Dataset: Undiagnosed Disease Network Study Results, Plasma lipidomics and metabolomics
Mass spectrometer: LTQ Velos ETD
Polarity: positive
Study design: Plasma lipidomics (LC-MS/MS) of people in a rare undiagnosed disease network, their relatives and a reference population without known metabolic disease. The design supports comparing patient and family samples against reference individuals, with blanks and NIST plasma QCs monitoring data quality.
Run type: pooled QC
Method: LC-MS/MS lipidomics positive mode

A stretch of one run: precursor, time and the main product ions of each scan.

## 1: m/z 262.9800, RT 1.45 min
105.0338 / 378;
128.8489 / 43;
132.1122 / 999;
149.1826 / 73;
151.0783 / 42;
165.0213 / 158;
175.0913 / 51;
179.1235 / 48;
181.0635 / 94;
203.0052 / 70;
204.0885 / 133;
205.0284 / 112;
216.9103 / 49;
221.1547 / 101;
235.2511 / 58;
240.0912 / 62;
245.2502 / 571;
246.0885 / 74

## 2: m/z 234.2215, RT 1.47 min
128.9535 / 241;
164.1432 / 8;
234.2217 / 999

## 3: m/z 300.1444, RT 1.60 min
133.0847 / 61;
157.8619 / 80;
211.1208 / 76;
225.1642 / 70;
226.1052 / 56;
232.2729 / 67;
238.1012 / 88;
240.2181 / 195;
241.0672 / 51;
254.1190 / 126;
256.0778 / 221;
265.3126 / 59;
267.1852 / 118;
272.0732 / 67;
273.0917 / 49;
282.0947 / 787;
283.1839 / 999;
286.3431 / 50

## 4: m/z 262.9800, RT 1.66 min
104.9886 / 253;
129.0532 / 74;
132.1333 / 999;
135.0420 / 35;
162.1858 / 33;
165.0141 / 20;
180.2195 / 24;
180.9809 / 98;
191.1506 / 41;
203.2322 / 34;
205.0951 / 75;
217.2138 / 44;
219.1488 / 50;
221.0278 / 38;
234.1604 / 26;
235.2106 / 27;
245.2125 / 408

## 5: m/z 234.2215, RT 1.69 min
128.9535 / 247;
164.1443 / 6;
234.2216 / 999

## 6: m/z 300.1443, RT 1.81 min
88.1040 / 52;
139.0564 / 34;
140.1768 / 23;
161.9028 / 41;
168.0094 / 112;
199.0989 / 39;
200.1320 / 41;
211.1949 / 90;
216.1342 / 34;
240.8705 / 116;
242.0131 / 250;
254.1826 / 33;
257.2488 / 124;
258.9857 / 48;
265.1312 / 52;
276.9556 / 22;
282.1659 / 417;
283.1418 / 999

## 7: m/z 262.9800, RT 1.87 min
105.0748 / 999;
151.1558 / 71;
154.8157 / 63;
161.0569 / 147;
165.0842 / 177;
166.1088 / 75;
173.1047 / 103;
181.1241 / 501;
184.8149 / 55;
189.2117 / 144;
191.1259 / 110;
203.0792 / 53;
205.2330 / 110;
206.0214 / 171;
218.2012 / 224;
219.2015 / 46;
220.9245 / 120;
244.3044 / 125

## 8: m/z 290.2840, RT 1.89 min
112.9860 / 68;
129.1095 / 37;
148.0859 / 57;
167.1231 / 75;
205.0062 / 82;
227.1450 / 168;
230.0035 / 158;
231.0506 / 96;
232.0471 / 118;
233.1890 / 76;
237.2603 / 40;
248.2075 / 93;
254.2449 / 140;
258.7831 / 42;
262.2521 / 132;
272.2682 / 413;
273.1143 / 999;
273.9105 / 40

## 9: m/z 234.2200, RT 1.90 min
128.9534 / 232;
234.2216 / 999

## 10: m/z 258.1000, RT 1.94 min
105.0047 / 79;
125.0280 / 98;
144.8806 / 79;
154.0184 / 39;
176.0657 / 122;
186.1051 / 56;
198.1396 / 69;
211.7994 / 259;
212.8794 / 157;
216.2172 / 65;
217.9283 / 91;
221.1758 / 73;
223.1816 / 127;
240.2711 / 999;
241.2223 / 645

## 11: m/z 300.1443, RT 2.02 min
81.0642 / 45;
143.0338 / 56;
187.2340 / 40;
193.9342 / 147;
216.0821 / 70;
223.0017 / 91;
226.0182 / 84;
237.1132 / 160;
241.1298 / 213;
242.1279 / 163;
245.2770 / 47;
259.1217 / 45;
264.2098 / 339;
265.2367 / 75;
272.1939 / 56;
273.3169 / 46;
282.3453 / 637;
283.1564 / 999

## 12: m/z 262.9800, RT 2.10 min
104.9588 / 207;
121.1590 / 24;
122.9179 / 21;
128.9691 / 30;
132.0880 / 999;
164.8990 / 51;
181.0760 / 36;
203.1760 / 28;
205.1938 / 40;
245.1513 / 366

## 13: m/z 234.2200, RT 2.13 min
128.9535 / 86;
234.2217 / 999

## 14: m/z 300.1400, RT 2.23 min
104.1134 / 43;
114.1524 / 70;
135.1721 / 55;
168.0622 / 40;
181.0984 / 164;
190.1878 / 54;
222.2032 / 72;
224.2161 / 60;
239.2675 / 51;
254.2506 / 71;
256.2092 / 158;
257.2064 / 52;
258.0910 / 93;
258.9667 / 105;
269.0327 / 71;
277.2612 / 84;
282.2262 / 863;
283.1728 / 999

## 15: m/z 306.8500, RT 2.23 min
121.0284 / 78;
127.0153 / 171;
151.0154 / 47;
164.9204 / 999;
168.1015 / 31;
181.0261 / 354;
195.0412 / 23;
213.0547 / 28;
306.8517 / 276

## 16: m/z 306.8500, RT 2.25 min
127.0547 / 84;
167.0511 / 176;
181.1643 / 426;
187.0992 / 84;
207.1902 / 55;
214.1658 / 55;
219.2535 / 52;
220.0557 / 48;
229.1554 / 34;
246.9662 / 69;
263.3195 / 70;
265.1143 / 53;
266.1380 / 105;
271.1714 / 38;
279.1954 / 57;
289.3513 / 999;
290.2998 / 35;
291.3036 / 44

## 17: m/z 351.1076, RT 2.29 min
133.1058 / 99;
162.1107 / 105;
163.1166 / 365;
164.1227 / 340;
164.9200 / 175;
165.1279 / 98;
171.1202 / 321;
186.8500 / 87;
191.0892 / 475;
192.0956 / 999;
193.1014 / 721;
194.1093 / 79;
210.1282 / 432;
211.1335 / 523;
265.7567 / 81;
292.8685 / 191;
304.3146 / 194;
308.0922 / 81

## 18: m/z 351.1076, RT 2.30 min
171.1602 / 57;
192.1942 / 91;
210.1540 / 808;
211.1671 / 983;
212.1893 / 73;
219.1285 / 55;
253.3026 / 65;
263.0316 / 60;
267.0432 / 78;
291.2655 / 69;
293.2047 / 123;
304.3406 / 278;
307.1649 / 100;
309.2247 / 48;
315.3015 / 152;
319.1350 / 109;
331.4016 / 230;
333.3413 / 999

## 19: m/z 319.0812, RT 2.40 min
110.0645 / 273;
111.0683 / 62;
130.0652 / 91;
136.0752 / 52;
163.1167 / 66;
164.1224 / 69;
188.0701 / 266;
201.0543 / 51;
202.0577 / 94;
255.1135 / 50;
256.0966 / 999;
271.1657 / 56;
272.1742 / 85;
273.1262 / 66;
273.1780 / 58;
274.1071 / 86;
284.0909 / 350;
302.1022 / 893

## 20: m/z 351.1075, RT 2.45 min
134.0292 / 56;
163.0635 / 162;
164.1247 / 111;
172.2243 / 65;
192.1692 / 75;
193.1944 / 99;
210.2377 / 959;
211.1417 / 999;
291.1641 / 73;
292.1644 / 60;
293.1488 / 153;
301.6820 / 60;
303.3531 / 109;
304.3303 / 254;
305.3089 / 164;
319.2047 / 98;
332.3933 / 800;
333.3361 / 753

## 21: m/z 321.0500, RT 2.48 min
141.0689 / 22;
165.0741 / 47;
195.0563 / 999;
195.8933 / 23;
260.9320 / 35;
277.1945 / 188;
279.1467 / 81;
303.2748 / 101

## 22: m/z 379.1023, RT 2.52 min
113.1116 / 42;
165.0257 / 48;
191.0874 / 54;
195.1373 / 48;
251.2739 / 46;
272.2182 / 60;
291.1609 / 172;
291.9886 / 142;
293.7621 / 48;
319.1664 / 156;
321.0700 / 999;
335.1280 / 111;
343.0376 / 53;
346.2260 / 52;
347.0972 / 198;
361.1362 / 412;
362.2384 / 126;
370.7704 / 366

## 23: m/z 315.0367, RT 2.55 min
219.1015 / 25;
233.1586 / 27;
242.2346 / 35;
255.2023 / 119;
257.2946 / 38;
269.1411 / 23;
270.3079 / 26;
279.2344 / 35;
282.2199 / 40;
283.0601 / 999;
284.2417 / 26;
287.2963 / 398;
295.1592 / 33;
297.1503 / 598;
298.3162 / 136

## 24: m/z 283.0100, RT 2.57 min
88.1147 / 41;
133.0016 / 909;
177.0774 / 999;
179.2112 / 21;
195.0686 / 356;
196.1263 / 77;
221.1628 / 71;
223.1987 / 25;
237.2440 / 23;
239.2401 / 134;
247.1707 / 35;
265.1694 / 251;
266.1656 / 41

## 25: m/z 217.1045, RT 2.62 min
88.9510 / 67;
107.1063 / 145;
123.1024 / 113;
125.1062 / 100;
128.9740 / 64;
131.1003 / 113;
143.0612 / 102;
155.1529 / 61;
158.0240 / 256;
159.1155 / 377;
172.9268 / 586;
175.9835 / 316;
185.1052 / 721;
188.9678 / 115;
199.1642 / 999;
200.1171 / 103

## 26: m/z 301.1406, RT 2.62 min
128.9530 / 114;
227.1126 / 35;
241.0971 / 103;
245.0787 / 87;
255.1129 / 999;
256.1189 / 41;
283.1067 / 211

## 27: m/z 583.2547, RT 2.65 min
285.1193 / 37;
295.1279 / 44;
296.0699 / 83;
297.0570 / 999;
298.1407 / 51;
299.1648 / 107;
501.1241 / 26;
539.1701 / 77;
565.3599 / 88;
566.3223 / 160;
583.2484 / 967

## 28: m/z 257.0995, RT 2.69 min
82.9273 / 46;
117.1015 / 585;
138.0652 / 54;
139.9637 / 60;
142.1391 / 99;
143.1675 / 233;
157.1211 / 53;
159.0900 / 999;
165.0740 / 56;
170.1773 / 81;
175.1008 / 123;
183.2180 / 48;
187.1909 / 66;
196.9906 / 48;
221.2325 / 47;
225.1275 / 204;
239.1442 / 505;
240.0385 / 59

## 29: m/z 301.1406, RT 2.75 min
120.1600 / 49;
128.9534 / 438;
197.8668 / 47;
241.1431 / 93;
245.0779 / 169;
255.1126 / 999;
256.1176 / 89;
269.1367 / 72;
272.1475 / 73;
283.1080 / 93;
284.1112 / 82

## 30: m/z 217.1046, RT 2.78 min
81.0207 / 40;
111.1088 / 130;
125.1168 / 249;
129.0605 / 78;
141.0491 / 95;
145.1105 / 44;
155.1603 / 288;
173.0423 / 569;
173.7985 / 197;
175.1768 / 160;
189.2321 / 308;
193.9626 / 37;
199.1036 / 999

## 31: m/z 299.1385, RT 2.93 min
133.0824 / 89;
137.0561 / 72;
148.1955 / 90;
179.1822 / 76;
199.0789 / 173;
212.1994 / 103;
235.2961 / 121;
239.0997 / 120;
243.1560 / 114;
253.1088 / 135;
255.2649 / 149;
258.2564 / 205;
263.3044 / 161;
267.3302 / 223;
268.2112 / 72;
271.2469 / 514;
281.2919 / 999;
282.2025 / 470

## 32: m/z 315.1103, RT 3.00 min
85.0486 / 146;
153.1179 / 175;
157.0327 / 37;
171.1109 / 32;
187.1617 / 32;
206.0055 / 33;
212.2188 / 93;
243.8329 / 31;
255.2548 / 999;
256.1349 / 527;
257.1577 / 79;
269.1880 / 39;
274.2235 / 36;
283.1328 / 320;
283.9321 / 46;
287.2283 / 144;
297.1973 / 501;
298.0859 / 203

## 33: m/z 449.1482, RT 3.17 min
128.9532 / 22;
251.1017 / 69;
260.9920 / 105;
337.0232 / 539;
367.0802 / 148;
393.0858 / 999;
449.1469 / 132

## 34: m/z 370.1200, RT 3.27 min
150.0354 / 76;
155.9956 / 113;
250.7415 / 65;
280.0218 / 48;
283.2754 / 178;
288.2182 / 55;
295.2544 / 72;
310.2057 / 111;
311.2841 / 78;
312.1596 / 126;
322.1962 / 999;
323.2925 / 114;
326.0216 / 66;
329.2086 / 49;
338.0724 / 570;
339.2696 / 59;
351.6923 / 107;
353.3673 / 273

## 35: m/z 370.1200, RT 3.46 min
213.0991 / 58;
215.2737 / 67;
231.2595 / 75;
241.2518 / 93;
272.1965 / 85;
283.3353 / 999;
285.0455 / 117;
288.2118 / 86;
311.2661 / 67;
322.2352 / 554;
325.2086 / 78;
326.2010 / 50;
328.3828 / 61;
335.3403 / 78;
338.2881 / 171;
352.3675 / 690;
353.3398 / 147;
360.0149 / 52

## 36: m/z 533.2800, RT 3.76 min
357.1711 / 270;
391.2849 / 89;
431.1286 / 151;
447.9433 / 89;
449.4654 / 104;
450.9446 / 302;
462.2998 / 84;
469.2665 / 293;
473.0827 / 581;
474.0051 / 100;
475.1749 / 329;
479.5237 / 112;
489.0108 / 194;
497.4459 / 380;
501.3030 / 383;
515.2537 / 999;
516.4001 / 542;
524.9427 / 634

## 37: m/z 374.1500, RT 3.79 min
148.0505 / 48;
176.0817 / 999;
177.0854 / 183

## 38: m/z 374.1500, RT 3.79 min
123.1481 / 30;
148.0442 / 128;
176.1149 / 999;
177.1793 / 232;
178.0253 / 27;
224.2762 / 21;
267.2609 / 32;
287.1274 / 51;
314.3143 / 24;
315.1906 / 34;
316.0701 / 50;
333.1495 / 76;
338.1916 / 62;
355.2750 / 34;
356.2964 / 66;
357.3022 / 23

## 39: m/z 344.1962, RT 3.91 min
98.0332 / 103;
104.0840 / 113;
104.9921 / 999;
128.9536 / 387;
132.0258 / 145;
144.1025 / 197;
177.1744 / 116;
192.9293 / 117;
213.8188 / 131;
262.8979 / 284;
262.9809 / 624;
272.1995 / 134;
284.1915 / 300;
285.2072 / 900;
292.3287 / 124

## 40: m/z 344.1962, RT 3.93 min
88.0198 / 29;
107.9859 / 21;
122.9661 / 25;
183.1443 / 79;
197.1302 / 25;
218.2041 / 25;
240.1402 / 21;
256.1476 / 22;
262.9972 / 106;
283.9553 / 252;
285.1966 / 999;
286.1266 / 145;
287.0008 / 24;
299.9662 / 37;
326.1784 / 240;
327.2118 / 353

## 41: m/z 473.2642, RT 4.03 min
206.9221 / 92;
245.1368 / 77;
329.2212 / 135;
337.2687 / 67;
355.2938 / 80;
357.1390 / 198;
365.3133 / 88;
377.1744 / 83;
386.1136 / 88;
413.1591 / 384;
414.0474 / 86;
415.1065 / 475;
417.2054 / 542;
419.4586 / 127;
429.3594 / 115;
437.2998 / 700;
455.2183 / 999;
456.3164 / 263

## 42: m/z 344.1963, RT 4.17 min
85.0084 / 241;
88.0171 / 49;
183.1791 / 107;
215.1001 / 40;
240.1443 / 58;
241.2885 / 190;
257.2295 / 29;
258.9840 / 60;
263.0332 / 55;
284.1310 / 83;
285.1873 / 999;
285.9278 / 31;
286.9897 / 61;
302.7993 / 30;
308.0956 / 42;
316.1285 / 31;
326.1952 / 166;
327.2561 / 307

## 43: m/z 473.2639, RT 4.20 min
134.0666 / 62;
262.2592 / 44;
311.2740 / 84;
316.2626 / 86;
330.2110 / 147;
353.1353 / 119;
357.1383 / 366;
361.1099 / 77;
382.9508 / 72;
390.9948 / 74;
413.1703 / 203;
415.3560 / 245;
417.2817 / 634;
437.1239 / 430;
438.3381 / 49;
454.3766 / 97;
455.2955 / 999;
462.8199 / 69

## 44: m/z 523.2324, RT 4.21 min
282.2644 / 38;
336.2381 / 40;
385.3129 / 50;
403.1164 / 38;
406.1196 / 71;
407.3336 / 87;
435.3528 / 38;
441.1924 / 62;
447.2784 / 45;
463.0520 / 170;
465.2245 / 999;
479.5808 / 67;
481.2966 / 41;
487.1942 / 114;
491.4811 / 43;
504.3744 / 69;
505.3086 / 292;
506.3067 / 68

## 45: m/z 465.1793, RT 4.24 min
331.1168 / 46;
377.0767 / 29;
387.1376 / 555;
408.3503 / 41;
409.0867 / 999;
433.1156 / 891;
447.3375 / 35;
448.2253 / 21

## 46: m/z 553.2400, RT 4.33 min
118.8662 / 49;
195.0417 / 82;
331.1328 / 64;
332.1336 / 119;
369.1760 / 69;
378.0950 / 70;
387.1937 / 122;
388.1952 / 385;
409.1185 / 120;
410.1196 / 335;
433.1522 / 123;
434.1579 / 442;
439.1278 / 358;
465.1783 / 254;
466.1832 / 772;
495.1881 / 999;
535.2700 / 71;
553.2352 / 144

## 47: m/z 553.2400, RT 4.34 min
409.2026 / 29;
410.1385 / 33;
465.1689 / 982;
466.1819 / 832;
493.2228 / 49;
495.2003 / 999;
534.5640 / 21;
535.4045 / 45

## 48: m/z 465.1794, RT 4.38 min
331.2451 / 41;
377.1477 / 33;
387.1960 / 578;
408.1987 / 70;
409.1323 / 999;
433.1633 / 908;
447.3436 / 29

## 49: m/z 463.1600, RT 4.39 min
275.0081 / 132;
351.0391 / 210;
407.1014 / 999;
463.1645 / 270

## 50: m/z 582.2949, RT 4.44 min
118.1226 / 30;
195.0417 / 260;
283.1081 / 26;
313.1203 / 70;
369.1824 / 201;
439.1277 / 657;
495.1904 / 999

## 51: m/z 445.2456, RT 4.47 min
277.2177 / 84;
313.3767 / 84;
328.9800 / 132;
333.2207 / 68;
361.3399 / 75;
365.3015 / 65;
369.3998 / 89;
374.4498 / 180;
375.2574 / 66;
385.4047 / 99;
387.1373 / 204;
400.2419 / 91;
400.9371 / 108;
409.3623 / 677;
426.6606 / 236;
427.4347 / 647;
429.0905 / 999;
436.8889 / 202

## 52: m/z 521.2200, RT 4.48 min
128.9727 / 133;
333.1083 / 173;
345.3668 / 140;
347.3843 / 370;
353.1551 / 155;
365.0960 / 197;
409.0994 / 803;
438.8801 / 224;
450.9936 / 143;
460.5133 / 278;
461.2563 / 308;
462.8096 / 540;
465.1600 / 229;
485.3004 / 999;
489.2576 / 236;
502.5053 / 304;
503.3985 / 692;
504.3934 / 443

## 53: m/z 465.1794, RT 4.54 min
331.1338 / 45;
377.1402 / 32;
387.2111 / 601;
408.1654 / 55;
409.1512 / 624;
433.1443 / 999;
447.4282 / 25

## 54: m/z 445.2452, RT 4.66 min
223.1283 / 39;
325.3664 / 50;
341.1270 / 76;
385.4499 / 145;
387.2132 / 163;
400.9112 / 110;
402.8698 / 53;
427.4880 / 999;
429.0165 / 124

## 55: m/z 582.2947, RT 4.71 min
181.0256 / 28;
195.0412 / 135;
283.1088 / 38;
313.1200 / 95;
369.1823 / 241;
383.0654 / 21;
439.1278 / 634;
495.1905 / 999

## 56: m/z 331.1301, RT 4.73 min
83.0613 / 53;
101.0945 / 36;
175.0280 / 513;
180.9823 / 39;
227.1064 / 72;
231.1149 / 303;
271.3047 / 37;
275.0916 / 999;
295.2479 / 21;
299.0930 / 31;
313.3210 / 113

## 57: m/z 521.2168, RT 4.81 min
279.3392 / 151;
297.1795 / 130;
303.1847 / 129;
329.3113 / 134;
344.9462 / 219;
347.1342 / 760;
395.2328 / 101;
409.2629 / 117;
436.0515 / 191;
439.0068 / 244;
461.0891 / 410;
462.1680 / 94;
463.1368 / 348;
467.4968 / 167;
485.1339 / 481;
502.3694 / 341;
503.2911 / 999;
504.3051 / 321

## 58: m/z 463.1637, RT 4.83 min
104.1001 / 76;
164.9135 / 62;
189.0070 / 46;
245.1020 / 59;
253.0826 / 98;
274.9519 / 331;
350.9939 / 169;
381.1129 / 44;
403.1193 / 123;
404.1104 / 62;
405.1467 / 51;
407.0644 / 999;
408.1661 / 60;
419.2690 / 61;
427.3867 / 81;
444.2686 / 97;
445.3076 / 447;
446.1572 / 97

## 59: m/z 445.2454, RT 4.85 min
269.3203 / 49;
303.1145 / 80;
333.1676 / 70;
335.3595 / 46;
341.1750 / 81;
361.3258 / 47;
363.0974 / 322;
369.3773 / 69;
371.2701 / 49;
385.3201 / 133;
387.1620 / 324;
401.3466 / 108;
409.4408 / 93;
417.3660 / 76;
427.3552 / 999;
428.4286 / 101;
429.2125 / 462;
436.8317 / 188

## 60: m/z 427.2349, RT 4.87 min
111.1351 / 110;
129.0435 / 139;
269.2365 / 602;
273.3291 / 90;
315.2603 / 91;
335.2724 / 93;
339.4090 / 82;
344.9800 / 693;
349.4286 / 86;
367.1356 / 381;
369.2392 / 429;
391.3652 / 171;
392.3852 / 168;
408.6589 / 227;
409.3080 / 999;
410.2645 / 197;
418.2177 / 147;
418.8721 / 594

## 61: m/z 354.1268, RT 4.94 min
103.1159 / 999;
123.0965 / 227;
175.1971 / 343;
185.1967 / 117;
210.1299 / 602;
233.1831 / 98;
239.1768 / 164;
266.3140 / 177;
280.3167 / 463;
284.1648 / 103;
294.2131 / 147;
308.2551 / 148;
309.2411 / 108;
318.2185 / 223;
322.2539 / 364;
323.3278 / 380;
336.3646 / 266;
337.2866 / 438

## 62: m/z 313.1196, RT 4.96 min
149.0991 / 38;
175.1228 / 248;
216.2020 / 46;
226.0386 / 29;
227.0801 / 91;
229.2438 / 42;
231.1477 / 45;
235.2571 / 30;
239.1454 / 62;
253.1913 / 50;
257.0729 / 999;
263.2536 / 54;
267.2332 / 35;
271.2691 / 73;
281.3082 / 120;
283.0455 / 31;
295.1712 / 285;
299.1835 / 32

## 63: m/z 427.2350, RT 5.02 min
129.0747 / 65;
269.2287 / 387;
287.1630 / 124;
295.1700 / 65;
315.2152 / 76;
334.9545 / 73;
342.9270 / 106;
345.0011 / 337;
367.1870 / 137;
369.1152 / 224;
371.0181 / 89;
381.3374 / 128;
385.1664 / 60;
391.3605 / 145;
408.4072 / 72;
409.2926 / 764;
410.2519 / 256;
418.8690 / 999

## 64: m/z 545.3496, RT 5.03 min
373.3228 / 128;
375.1315 / 231;
387.2094 / 315;
423.2766 / 252;
455.3547 / 129;
460.0778 / 170;
462.9702 / 222;
473.4410 / 179;
485.1208 / 640;
486.3191 / 164;
487.1488 / 339;
489.1483 / 143;
501.2168 / 216;
503.1640 / 132;
509.2577 / 164;
510.1146 / 182;
527.2745 / 999;
528.2964 / 197

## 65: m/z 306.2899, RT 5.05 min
97.0292 / 89;
119.1101 / 135;
142.1681 / 176;
169.8361 / 145;
173.0905 / 115;
195.9791 / 264;
207.1329 / 703;
208.1252 / 106;
221.1344 / 386;
236.2469 / 196;
247.2909 / 260;
250.1316 / 173;
260.2694 / 80;
269.9454 / 253;
274.3124 / 645;
286.2255 / 199;
288.2475 / 999;
289.1975 / 781

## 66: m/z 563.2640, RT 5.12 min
416.0682 / 60;
447.9375 / 28;
449.2903 / 34;
473.4036 / 34;
479.0929 / 23;
481.2733 / 33;
486.5236 / 41;
503.1239 / 152;
505.1409 / 198;
506.1214 / 41;
507.2575 / 999;
519.1639 / 33;
527.2836 / 85;
528.2170 / 29;
531.4747 / 68;
544.4825 / 276;
545.4296 / 334;
553.7672 / 34

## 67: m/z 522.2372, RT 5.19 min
280.2449 / 82;
329.3152 / 48;
347.3241 / 307;
348.3653 / 201;
435.3953 / 28;
437.2961 / 39;
449.1404 / 999;
462.0397 / 55;
463.0361 / 37;
464.2758 / 88;
465.4196 / 22;
466.2858 / 105;
468.4155 / 53;
485.4695 / 34;
486.4507 / 51;
503.5240 / 202;
504.4907 / 301;
505.3239 / 246

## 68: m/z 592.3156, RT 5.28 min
374.2379 / 51;
400.9456 / 86;
407.1806 / 69;
425.3856 / 54;
449.1835 / 93;
476.3259 / 56;
507.2327 / 131;
510.1754 / 69;
532.1381 / 242;
533.0964 / 159;
534.3874 / 363;
535.3224 / 92;
536.2463 / 999;
547.6565 / 75;
548.5145 / 53;
573.5853 / 53;
574.4406 / 74;
575.4510 / 187

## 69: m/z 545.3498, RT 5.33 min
377.2120 / 307;
391.4444 / 163;
403.3353 / 167;
460.9776 / 339;
461.7206 / 200;
462.7268 / 478;
463.3794 / 230;
478.4130 / 428;
485.2726 / 283;
486.6857 / 725;
487.3548 / 737;
489.2487 / 289;
501.4642 / 343;
513.4642 / 427;
518.9301 / 347;
526.3874 / 207;
527.4653 / 999;
528.5336 / 190

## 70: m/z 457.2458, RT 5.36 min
156.1653 / 170;
177.1440 / 59;
261.2260 / 104;
317.0249 / 82;
339.1970 / 83;
341.2749 / 67;
372.2066 / 200;
375.0004 / 75;
380.3354 / 74;
397.1736 / 188;
399.3413 / 310;
413.0570 / 77;
415.2552 / 87;
421.3412 / 125;
438.2903 / 123;
439.3325 / 999;
440.2259 / 152;
448.3162 / 97

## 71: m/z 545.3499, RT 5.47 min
184.0538 / 95;
247.1171 / 131;
375.2239 / 185;
429.3123 / 105;
460.0225 / 91;
460.9091 / 138;
462.9355 / 474;
471.2899 / 107;
478.7443 / 185;
485.1669 / 191;
487.1569 / 573;
488.0243 / 95;
503.0798 / 125;
509.3885 / 124;
513.3438 / 283;
519.2068 / 215;
527.3954 / 999;
528.1942 / 219

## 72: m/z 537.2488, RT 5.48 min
164.9202 / 35;
181.0259 / 67;
282.0490 / 49;
293.1501 / 39;
300.0668 / 42;
336.7090 / 30;
346.1823 / 35;
369.1825 / 999;
416.0431 / 56;
430.8800 / 31;
445.2254 / 34;
447.1685 / 164;
479.1323 / 61;
479.1933 / 55;
519.3375 / 86

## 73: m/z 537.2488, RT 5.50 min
369.2726 / 26;
437.0283 / 24;
477.1924 / 61;
479.1557 / 999;
501.3710 / 90;
518.5685 / 23;
519.4170 / 248;
520.2617 / 111;
528.4457 / 34

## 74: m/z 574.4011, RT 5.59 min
375.1689 / 39;
417.2292 / 36;
431.2108 / 290;
471.1918 / 36;
485.3808 / 40;
487.2760 / 999;
489.1143 / 65;
489.9343 / 32;
493.1464 / 47;
514.1782 / 52;
515.1137 / 45;
516.3985 / 170;
517.3072 / 79;
531.1237 / 34;
538.3818 / 47;
555.4061 / 99;
556.4512 / 219;
557.4334 / 349
